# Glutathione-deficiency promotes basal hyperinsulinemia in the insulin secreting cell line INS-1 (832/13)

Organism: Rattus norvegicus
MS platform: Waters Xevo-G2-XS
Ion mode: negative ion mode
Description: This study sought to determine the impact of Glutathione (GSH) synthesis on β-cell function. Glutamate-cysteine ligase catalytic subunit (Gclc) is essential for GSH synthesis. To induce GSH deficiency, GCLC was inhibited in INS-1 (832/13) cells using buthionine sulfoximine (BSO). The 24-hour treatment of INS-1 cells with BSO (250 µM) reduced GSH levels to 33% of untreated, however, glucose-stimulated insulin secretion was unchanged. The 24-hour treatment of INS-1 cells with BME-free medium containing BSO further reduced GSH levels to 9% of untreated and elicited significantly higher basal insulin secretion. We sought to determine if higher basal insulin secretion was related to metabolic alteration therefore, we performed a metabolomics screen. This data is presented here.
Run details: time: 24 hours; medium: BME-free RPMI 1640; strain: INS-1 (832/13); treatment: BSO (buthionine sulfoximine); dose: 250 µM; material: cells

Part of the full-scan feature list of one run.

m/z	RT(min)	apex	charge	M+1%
860.983	5.28	1.1e4	-	-
832.982	5.28	1.1e4	1	27
413.002	5.28	1.1e4	-	-
866.986	5.28	1.1e4	-	-
651.028	5.28	1.1e4	-	-
825.975	5.28	1.1e4	1	25
1144.953	5.28	9.8e3	1	33
743.972	5.28	9.1e3	-	-
907.976	5.28	8.8e3	1	35
818.970	5.28	8.6e3	-	-
709.980	5.28	7.2e3	-	-
900.969	5.28	6.2e3	-	-
885.963	5.28	6.1e3	-	-
967.971	5.28	6.0e3	1	47
560.977	5.29	3.6e4	1	11
710.969	5.29	2.5e4	1	17
994.957	5.29	2.1e4	1	26
628.966	5.29	1.4e4	1	16
487.022	5.29	1.3e4	-	-
1062.946	5.29	1.2e4	-	-
844.965	5.29	9.7e3	1	39
778.975	5.29	9.0e3	-	-
1001.969	5.29	6.9e3	-	-
919.961	5.29	6.5e3	-	-
859.969	5.29	5.9e3	-	-
241.009	5.29	6.0e4	1	7
777.965	5.29	7.0e3	-	-
263.013	5.30	1.6e4	-	-
141.291	5.30	1.3e4	-	-
912.955	5.30	1.3e4	1	27
495.003	5.30	1.2e4	-	-
478.973	5.30	9.2e3	-	-
980.943	5.30	7.1e3	-	-
546.961	5.30	5.8e3	-	-
328.982	5.30	1.4e4	-	-
396.970	5.30	8.9e3	-	-
331.000	5.30	8.7e3	-	-
696.975	5.30	7.0e3	-	-
830.950	5.30	6.1e3	-	-
762.963	5.30	5.8e3	-	-
246.981	5.31	1.2e4	-	-
764.036	5.31	7.2e3	-	-
442.130	5.31	5.5e3	-	-
600.030	5.31	2.0e4	1	15
682.033	5.31	1.4e4	-	-
483.099	5.31	1.2e4	1	17
436.024	5.32	3.9e4	1	10
354.020	5.32	3.1e4	1	9
518.027	5.32	2.7e4	1	13
422.008	5.32	2.0e4	-	-
504.009	5.32	1.7e4	1	18
586.015	5.32	1.5e4	1	17
360.127	5.32	1.4e4	1	18
668.016	5.32	1.2e4	-	-
194.987	5.32	1.1e4	-	-
272.018	5.32	9.8e3	-	-
750.021	5.32	7.9e3	-	-
654.002	5.32	6.0e3	-	-
571.997	5.32	5.7e3	-	-
190.014	5.32	4.0e4	1	6
340.004	5.32	1.4e4	-	-
401.097	5.32	1.0e4	-	-
489.994	5.32	5.8e3	-	-
108.011	5.33	1.7e4	-	-
211.075	5.33	7.4e3	-	-
319.094	5.34	6.3e4	1	11
175.998	5.34	1.3e4	-	-
252.098	5.34	1.1e4	-	-
112.984	5.34	8.7e3	-	-
368.090	5.34	6.4e3	-	-
270.097	5.34	5.5e3	-	-
217.109	5.34	1.8e4	-	-
221.031	5.36	6.5e3	-	-
416.052	5.36	1.6e4	-	-
402.036	5.36	7.1e3	-	-
506.123	5.36	6.3e3	1	23
580.058	5.36	6.0e3	1	26
225.049	5.36	5.9e3	-	-
170.042	5.37	5.1e4	1	6
342.117	5.37	2.8e4	1	15
424.121	5.37	2.5e4	1	20
334.048	5.37	1.4e4	1	12
156.025	5.37	1.0e4	-	-
298.131	5.37	8.9e3	-	-
498.054	5.37	8.8e3	1	18
222.076	5.37	7.8e3	-	-
410.106	5.37	7.6e3	1	21
239.065	5.37	1.7e4	-	-
199.070	5.37	1.2e4	-	-
268.092	5.37	8.8e3	-	-
348.119	5.37	5.9e3	-	-
202.081	5.37	5.2e3	-	-
88.039	5.38	2.6e4	1	4
157.061	5.38	6.3e3	-	-
91.049	5.38	5.5e3	-	-
294.064	5.39	1.5e4	-	-
134.046	5.40	3.3e4	-	-
465.150	5.40	1.3e4	-	-
374.093	5.40	8.1e3	1	18
469.163	5.40	6.9e3	1	28
383.147	5.40	5.3e4	1	14
347.074	5.41	1.7e4	-	-
248.973	5.41	7.6e3	-	-
263.103	5.41	7.0e3	-	-
434.080	5.41	6.8e3	-	-
349.072	5.41	5.5e3	-	-
212.223	5.42	1.1e4	-	-
252.098	5.42	7.3e3	-	-
376.069	5.42	6.7e3	-	-
458.071	5.42	5.3e3	-	-
283.111	5.42	2.6e4	-	-
196.993	5.42	1.6e4	-	-
130.060	5.42	1.4e4	-	-
390.141	5.42	1.4e4	1	17
215.038	5.42	1.3e4	-	-
116.070	5.42	1.1e4	-	-
287.125	5.42	7.7e3	-	-
180.065	5.42	7.1e3	-	-
255.232	5.42	5.9e3	1	23
198.049	5.42	5.9e3	-	-
310.112	5.42	5.4e3	-	-
515.319	5.42	5.2e3	1	28
497.170	5.42	5.2e3	1	26
400.110	5.43	1.6e4	-	-
217.109	5.43	1.1e4	-	-
442.163	5.43	6.8e3	-	-
278.124	5.43	6.5e3	-	-
549.195	5.43	5.4e3	-	-
322.068	5.43	2.0e4	1	12
165.040	5.43	7.7e3	-	-
150.041	5.44	1.3e4	-	-
172.957	5.45	2.7e4	1	10
154.946	5.45	1.7e4	-	-
232.925	5.45	9.3e3	-	-
187.107	5.45	7.8e3	-	-
201.024	5.45	6.8e3	-	-
446.062	5.47	6.6e3	-	-
364.060	5.48	9.5e3	1	12
505.100	5.49	8.8e3	1	22
378.130	5.49	4.8e4	1	15
400.128	5.49	4.0e4	1	14
430.157	5.49	2.8e4	1	24
341.093	5.49	2.1e4	-	-
186.037	5.49	2.0e4	-	-
482.132	5.49	1.4e4	-	-
423.096	5.49	1.4e4	1	17
564.136	5.49	1.2e4	1	16
382.051	5.49	1.1e4	-	-
541.168	5.49	9.5e3	-	-
481.184	5.49	8.4e3	-	-
263.103	5.49	8.3e3	-	-
433.177	5.49	5.5e3	-	-
203.027	5.50	2.4e4	1	6
74.023	5.50	1.7e4	-	-
454.185	5.50	1.3e4	1	26
140.031	5.50	8.3e3	-	-
419.162	5.50	8.0e3	-	-
623.170	5.50	7.5e3	-	-
252.098	5.50	6.8e3	-	-
313.079	5.50	5.5e3	-	-
187.097	5.53	2.4e4	-	-
245.326	5.53	2.8e4	-	-
386.082	5.53	1.7e4	-	-
171.006	5.53	8.7e3	-	-
505.119	5.53	7.6e3	-	-
513.071	5.53	7.5e3	1	19
491.236	5.53	6.6e3	1	30
330.021	5.53	5.7e3	-	-
152.994	5.54	2.3e4	-	-
78.957	5.54	8.6e3	-	-
327.045	5.54	8.1e3	-	-
554.092	5.54	2.0e4	-	-
427.100	5.54	1.3e4	1	15
253.087	5.54	1.2e4	1	14
464.060	5.55	6.0e3	-	-
166.017	5.56	1.9e4	1	6
218.009	5.56	1.9e4	-	-
546.140	5.56	1.5e4	1	19
268.048	5.56	8.8e3	-	-
343.024	5.56	5.9e3	-	-
203.993	5.56	5.7e3	-	-
286.369	5.56	4.4e4	-	-
595.110	5.56	2.8e4	1	18
371.038	5.56	9.3e3	1	15
415.046	5.56	7.2e3	-	-
292.104	5.56	5.8e3	-	-
562.164	5.58	5.5e4	1	19
549.196	5.58	8.4e3	1	29
327.086	5.58	1.1e4	-	-
79.956	5.58	9.6e3	-	-
252.098	5.58	7.8e3	-	-
345.078	5.59	7.6e4	1	11
201.024	5.59	5.7e3	-	-
283.104	5.59	5.2e3	-	-
360.137	5.60	2.9e4	1	20
359.140	5.60	6.1e3	-	-
280.029	5.61	1.4e4	-	-
280.026	5.62	1.5e4	-	-
455.132	5.62	1.0e4	1	19
413.089	5.62	9.0e3	-	-
